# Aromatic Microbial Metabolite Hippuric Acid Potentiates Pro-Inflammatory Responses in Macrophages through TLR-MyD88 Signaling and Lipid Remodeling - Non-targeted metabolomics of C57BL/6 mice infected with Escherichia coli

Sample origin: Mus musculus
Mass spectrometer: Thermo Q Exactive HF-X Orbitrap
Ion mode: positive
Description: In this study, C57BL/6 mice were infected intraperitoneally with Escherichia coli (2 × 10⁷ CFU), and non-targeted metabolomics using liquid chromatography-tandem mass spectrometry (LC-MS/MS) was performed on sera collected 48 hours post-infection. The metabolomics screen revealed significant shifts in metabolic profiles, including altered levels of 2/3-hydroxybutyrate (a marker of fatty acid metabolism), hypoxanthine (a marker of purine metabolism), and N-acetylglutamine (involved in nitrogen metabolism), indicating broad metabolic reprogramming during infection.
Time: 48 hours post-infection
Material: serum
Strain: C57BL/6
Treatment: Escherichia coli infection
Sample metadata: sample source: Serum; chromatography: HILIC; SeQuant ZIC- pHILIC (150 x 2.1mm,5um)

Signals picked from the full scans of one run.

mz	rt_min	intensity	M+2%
171.1133	21.64	3.6e6	-
141.1139	21.64	2.9e6	-
195.1233	21.69	5.2e6	-
114.0917	21.71	5.2e6	-
171.1133	21.71	4.0e6	-
141.1139	21.71	3.5e6	-
152.1286	21.71	3.0e6	-
141.1139	21.81	3.4e6	-
194.0852	21.81	2.1e6	-
168.1235	21.85	4.6e6	-
152.1286	21.85	3.1e6	-
130.1595	21.87	2.7e6	-
104.0709	21.89	6.7e6	-
194.0851	21.92	2.2e6	-
114.0917	22.02	5.1e6	-
151.0969	22.08	6.7e6	-
172.1336	22.08	2.1e6	-
171.1133	22.10	4.3e6	-
194.0851	22.12	2.4e6	-
114.0917	22.14	5.1e6	-
151.0969	22.19	6.6e6	-
195.1233	22.21	5.2e6	-
168.1235	22.21	4.6e6	-
152.1285	22.21	3.2e6	-
141.1139	22.23	4.0e6	-
130.1595	22.23	3.2e6	-
114.0917	22.27	5.2e6	-
88.0760	22.31	6.8e6	-
171.1133	22.31	4.6e6	-
104.1073	22.33	1.9e6	-
104.0709	22.35	6.8e6	-
114.0917	22.37	5.2e6	-
168.1235	22.37	4.7e6	-
195.1232	22.44	5.1e6	-
141.1138	22.44	4.2e6	-
130.1594	22.44	3.5e6	-
194.0851	22.44	2.9e6	-
141.1139	22.52	4.1e6	-
151.0969	22.56	7.0e6	-
171.1133	22.56	4.7e6	-
114.0917	22.58	5.1e6	-
217.1076	22.64	2.2e6	-
168.1235	22.65	4.9e6	-
195.1233	22.69	5.5e6	-
151.0969	22.71	6.8e6	-
141.1139	22.71	4.5e6	-
130.1594	22.71	3.9e6	-
279.1596	22.71	2.4e6	-
61.0400	22.71	1.4e6	-
194.0851	22.75	3.1e6	-
104.1073	22.75	2.1e6	-
130.1594	22.81	4.0e6	-
168.1235	22.85	4.7e6	-
151.0969	22.90	6.9e6	-
171.1133	22.94	5.3e6	-
141.1139	22.94	4.4e6	-
114.0918	22.96	4.9e6	-
172.1337	22.96	2.1e6	-
61.0400	23.00	1.7e6	-
152.1285	23.02	3.4e6	-
195.1232	23.08	5.4e6	-
168.1235	23.08	4.9e6	-
130.1595	23.10	4.3e6	-
61.0400	23.19	1.9e6	-
152.1286	23.21	3.3e6	-
168.1235	23.27	4.9e6	-
171.1133	23.29	5.6e6	-
130.1594	23.29	4.5e6	-
194.0851	23.29	3.6e6	-
114.0917	23.35	4.9e6	-
104.1073	23.35	2.3e6	-
61.0400	23.35	2.1e6	-
171.1133	23.42	5.6e6	-
130.1594	23.42	4.5e6	-
194.0851	23.52	3.7e6	-
61.0400	23.52	2.1e6	-
217.1076	23.56	2.1e6	-
168.1235	23.58	5.2e6	-
141.1139	23.60	4.7e6	-
194.0851	23.61	4.0e6	-
195.1232	23.63	5.8e6	-
114.0917	23.63	5.1e6	-
190.1079	23.63	2.2e6	-
149.1177	23.63	1.4e6	-
168.1235	23.65	5.4e6	-
141.1139	23.65	4.5e6	-
61.0400	23.65	2.0e6	-
194.0851	23.71	3.9e6	-
118.0866	23.88	2.3e6	-
61.0400	23.88	2.0e6	-
114.0917	23.90	5.3e6	-
152.1285	23.90	3.6e6	-
217.1076	23.96	2.2e6	-
194.0851	23.98	4.5e6	-
141.1139	24.02	4.9e6	-
59.0607	24.02	1.1e6	-
171.1133	24.04	6.4e6	-
190.1079	24.04	2.5e6	-
89.0600	24.04	1.0e6	-
130.1595	24.06	5.4e6	-
104.1073	24.09	2.6e6	-
130.1594	24.13	5.8e6	-
168.1235	24.13	5.3e6	-
172.1336	24.15	2.1e6	-
114.0917	24.17	5.1e6	-
194.0851	24.19	4.6e6	-
195.1232	24.25	5.7e6	-
114.0917	24.36	5.0e6	-
194.0851	24.36	4.5e6	-
194.0851	24.46	5.0e6	-
152.1285	24.46	3.6e6	-
172.1337	24.46	2.0e6	-
171.1133	24.52	6.8e6	-
118.0866	24.52	3.0e6	-
190.1079	24.52	2.8e6	-
130.1595	24.55	6.5e6	-
104.1073	24.57	3.0e6	-
59.0607	24.57	1.0e6	-
217.1076	24.61	2.2e6	-
114.0917	24.63	5.2e6	-
88.0760	24.63	3.6e6	-
144.9826	24.63	1.2e6	-
171.1133	24.65	6.8e6	-
141.1139	24.65	4.9e6	-
152.1286	24.65	3.6e6	-
61.0400	24.67	2.1e6	-
130.1595	24.69	6.9e6	-
61.0400	24.82	2.1e6	-
168.1235	24.86	5.1e6	-
190.1079	24.86	2.9e6	-
114.0917	24.92	5.1e6	-
61.0400	24.92	2.1e6	-
195.1232	24.94	5.8e6	-
168.1235	24.94	5.3e6	-
194.0851	24.94	5.1e6	-
88.0760	24.94	3.5e6	-
118.0866	25.01	3.1e6	-
141.1138	25.03	5.2e6	-
190.1079	25.03	3.1e6	-
73.0650	25.05	1.2e6	-
104.1073	25.11	2.4e6	-
194.0851	25.13	5.3e6	-
88.0760	25.15	3.7e6	-
59.0607	25.15	1.2e6	-
118.0866	25.19	3.1e6	-
83.0606	25.19	1.3e6	-
172.1336	25.21	2.0e6	-
118.0866	25.24	3.3e6	-
190.1079	25.24	3.2e6	-
61.0400	25.28	2.1e6	-
130.1594	25.30	6.6e6	-
194.0851	25.30	5.4e6	-
168.1235	25.30	5.3e6	-
114.0917	25.30	5.1e6	-
173.0813	25.30	7.0e5	-
141.1139	25.32	5.2e6	-
190.1079	25.38	3.2e6	-
88.0760	25.42	3.6e6	-
104.1073	25.45	2.7e6	-
168.1235	25.49	5.4e6	-
195.1232	25.51	6.0e6	-
194.0851	25.51	5.8e6	-
118.0866	25.51	3.4e6	-
217.1076	25.57	2.1e6	-
168.1235	25.59	5.3e6	-
141.1139	25.59	5.1e6	-
190.1079	25.59	3.2e6	-
194.0851	25.61	5.5e6	-
118.0866	25.63	3.2e6	-
130.1594	25.65	6.1e6	-
172.1336	25.65	1.8e6	-
190.1079	25.68	3.4e6	-
168.1235	25.72	5.4e6	-
118.0866	25.72	3.3e6	-
104.1073	25.72	2.4e6	-
61.0400	25.74	2.2e6	-
173.0813	25.76	6.5e5	-
